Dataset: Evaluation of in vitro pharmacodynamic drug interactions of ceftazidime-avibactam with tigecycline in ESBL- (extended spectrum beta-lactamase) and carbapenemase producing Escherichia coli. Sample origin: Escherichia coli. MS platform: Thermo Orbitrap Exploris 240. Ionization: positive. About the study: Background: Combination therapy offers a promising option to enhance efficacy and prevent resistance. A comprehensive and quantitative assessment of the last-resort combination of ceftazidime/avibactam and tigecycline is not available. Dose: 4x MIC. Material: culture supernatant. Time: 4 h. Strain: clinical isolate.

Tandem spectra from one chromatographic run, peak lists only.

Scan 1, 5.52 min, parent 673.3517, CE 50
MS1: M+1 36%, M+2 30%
m/z, height
108.920, 91
263.301, 90
357.137, 82
520.103, 100

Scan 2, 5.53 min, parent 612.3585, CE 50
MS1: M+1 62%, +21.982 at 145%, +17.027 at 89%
m/z, height
70.065, 100
72.080, 38
86.097, 87
159.113, 70
254.975, 30
274.132, 30
345.689, 30
429.253, 36
452.093, 33

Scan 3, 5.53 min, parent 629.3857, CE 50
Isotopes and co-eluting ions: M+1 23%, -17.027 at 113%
m/z, height
70.065, 100
83.904, 54
155.118, 84
171.009, 51
236.299, 46
343.349, 45

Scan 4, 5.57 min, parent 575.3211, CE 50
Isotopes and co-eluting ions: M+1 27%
m/z, height
68.023, 34
70.065, 94
84.081, 53
209.129, 100
226.155, 99

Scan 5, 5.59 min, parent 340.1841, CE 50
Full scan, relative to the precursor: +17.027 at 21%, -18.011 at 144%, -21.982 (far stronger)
m/z, height
68.093, 46
224.189, 46
227.099, 100
241.115, 76

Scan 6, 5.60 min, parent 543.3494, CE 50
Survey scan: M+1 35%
m/z, height
70.065, 75
86.096, 57
116.897, 48
226.155, 100
230.744, 45

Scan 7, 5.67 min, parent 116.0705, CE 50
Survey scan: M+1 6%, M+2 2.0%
m/z, height
70.065, 100
116.071, 20

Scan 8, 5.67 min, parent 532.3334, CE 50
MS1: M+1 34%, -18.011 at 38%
m/z, height
70.065, 31
72.209, 13
178.267, 11
228.417, 100
357.989, 13
454.090, 14

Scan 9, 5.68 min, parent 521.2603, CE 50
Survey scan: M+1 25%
m/z, height
86.097, 29
122.720, 26
228.402, 100
228.434, 75
250.614, 24
275.427, 26
295.677, 27
338.153, 24

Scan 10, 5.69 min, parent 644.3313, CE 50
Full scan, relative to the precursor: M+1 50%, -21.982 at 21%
m/z, height
72.081, 95
158.863, 100
173.129, 96
331.983, 91

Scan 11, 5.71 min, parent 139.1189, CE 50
m/z, height
47.053, 18
74.087, 18
92.110, 100
93.980, 4

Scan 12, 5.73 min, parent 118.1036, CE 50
m/z, height
58.065, 47
59.073, 100

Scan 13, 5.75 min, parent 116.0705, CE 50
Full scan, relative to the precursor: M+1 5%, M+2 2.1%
m/z, height
70.065, 100
116.071, 20

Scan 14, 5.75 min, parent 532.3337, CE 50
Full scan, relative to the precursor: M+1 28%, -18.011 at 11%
m/z, height
70.065, 100
72.081, 43
173.129, 40
203.963, 32
226.243, 31
322.230, 33

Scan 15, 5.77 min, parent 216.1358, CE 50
m/z, height
70.065, 100
71.068, 60
72.081, 2
73.084, 1
117.074, 1

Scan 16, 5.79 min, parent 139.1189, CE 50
m/z, height
47.053, 13
70.065, 7
74.087, 12
92.110, 100
139.122, 5

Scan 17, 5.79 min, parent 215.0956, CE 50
m/z, height
70.065, 100
72.081, 2

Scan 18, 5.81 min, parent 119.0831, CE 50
m/z, height
58.065, 39
59.068, 50
59.073, 78
60.070, 13
60.076, 100

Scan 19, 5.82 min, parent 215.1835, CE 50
m/z, height
70.065, 100

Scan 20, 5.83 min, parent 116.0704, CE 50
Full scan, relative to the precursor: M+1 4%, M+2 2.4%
m/z, height
70.065, 100
116.071, 19

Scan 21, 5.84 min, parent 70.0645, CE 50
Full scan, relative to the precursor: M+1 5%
m/z, height
41.038, 1
43.054, 1
68.049, 1
70.065, 100

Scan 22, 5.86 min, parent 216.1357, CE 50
m/z, height
70.065, 100
71.068, 57
72.081, 1
170.138, 1

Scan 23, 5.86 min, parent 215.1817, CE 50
m/z, height
70.065, 100
72.081, 1

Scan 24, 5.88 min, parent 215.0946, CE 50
m/z, height
70.065, 100
72.081, 1

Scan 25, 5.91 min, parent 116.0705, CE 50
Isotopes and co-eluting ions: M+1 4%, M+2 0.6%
m/z, height
70.065, 100
116.070, 21

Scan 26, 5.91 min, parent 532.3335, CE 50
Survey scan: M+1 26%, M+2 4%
m/z, height
69.981, 7
70.065, 100
143.094, 8
215.140, 22

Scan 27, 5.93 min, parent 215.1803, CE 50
m/z, height
70.065, 100
72.081, 2
116.070, 2

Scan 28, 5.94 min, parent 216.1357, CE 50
m/z, height
70.065, 100
71.068, 60
72.081, 3
73.084, 1
116.071, 2
117.074, 1

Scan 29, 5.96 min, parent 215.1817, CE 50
m/z, height
70.065, 100
72.081, 3
116.070, 3

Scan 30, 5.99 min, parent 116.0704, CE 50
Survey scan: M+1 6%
m/z, height
70.065, 100
116.070, 20

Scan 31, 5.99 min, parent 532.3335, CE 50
m/z, height
69.090, 20
70.061, 25
70.065, 100
336.309, 23

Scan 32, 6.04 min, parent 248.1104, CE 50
m/z, height
70.065, 100
71.068, 54
248.113, 3

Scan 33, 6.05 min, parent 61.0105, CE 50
m/z, height
42.034, 1
44.979, 1
45.987, 7
61.011, 100

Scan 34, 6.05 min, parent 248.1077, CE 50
m/z, height
70.065, 100
71.068, 52

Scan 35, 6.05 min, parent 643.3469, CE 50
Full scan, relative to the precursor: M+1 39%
m/z, height
70.065, 100
149.944, 15
213.125, 21
481.840, 16

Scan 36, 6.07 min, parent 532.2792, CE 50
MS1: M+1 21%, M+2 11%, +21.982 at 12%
m/z, height
56.615, 5
70.065, 13
80.489, 6
228.417, 100

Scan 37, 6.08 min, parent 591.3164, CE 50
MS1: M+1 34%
m/z, height
70.065, 100
183.149, 21
286.176, 15
519.018, 8

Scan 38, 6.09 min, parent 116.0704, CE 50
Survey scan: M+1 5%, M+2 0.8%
m/z, height
70.065, 100
116.071, 19

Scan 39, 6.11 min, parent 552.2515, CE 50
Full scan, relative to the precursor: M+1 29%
m/z, height
70.065, 100
229.153, 12
247.110, 22
352.001, 12

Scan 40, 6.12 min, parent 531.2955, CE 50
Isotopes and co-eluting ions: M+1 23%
m/z, height
70.065, 70
101.112, 53
125.070, 72
153.177, 45
163.064, 47
209.129, 100
226.155, 90
486.469, 48

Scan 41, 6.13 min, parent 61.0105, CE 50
m/z, height
42.034, 2
44.979, 1
45.987, 7
61.011, 100

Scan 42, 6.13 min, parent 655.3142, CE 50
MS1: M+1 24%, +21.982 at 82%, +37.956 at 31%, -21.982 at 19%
m/z, height
70.065, 100
72.081, 79
135.985, 63
152.148, 69
173.128, 93
302.727, 75
405.307, 62

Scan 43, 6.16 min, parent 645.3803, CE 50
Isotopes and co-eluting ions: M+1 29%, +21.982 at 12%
m/z, height
70.065, 100
86.096, 10
92.298, 6
183.150, 22
205.739, 7
228.408, 50
228.439, 9

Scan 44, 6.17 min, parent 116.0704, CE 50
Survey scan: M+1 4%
m/z, height
70.065, 100
116.071, 21

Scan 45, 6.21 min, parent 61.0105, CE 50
m/z, height
43.604, 2
45.987, 8
51.033, 2
52.075, 2
61.011, 100

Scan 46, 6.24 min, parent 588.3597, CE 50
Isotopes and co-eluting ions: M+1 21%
m/z, height
70.065, 45
72.081, 46
86.096, 100
149.899, 31
258.836, 33

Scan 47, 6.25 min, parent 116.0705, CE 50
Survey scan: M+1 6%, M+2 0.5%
m/z, height
70.065, 100
116.071, 21

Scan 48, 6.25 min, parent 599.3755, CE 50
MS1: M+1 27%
m/z, height
70.065, 71
84.081, 26
86.096, 53
125.071, 55
206.027, 27
209.128, 77
226.155, 100

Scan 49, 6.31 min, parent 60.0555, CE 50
m/z, height
43.029, 24
60.056, 100

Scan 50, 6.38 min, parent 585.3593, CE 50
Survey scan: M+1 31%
m/z, height
70.065, 100
84.081, 41
125.071, 70
209.128, 54
226.156, 48
468.359, 34

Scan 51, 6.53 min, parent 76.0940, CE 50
m/z, height
42.033, 2
58.065, 8
59.068, 100
60.067, 12
67.675, 2
69.203, 1
76.094, 74
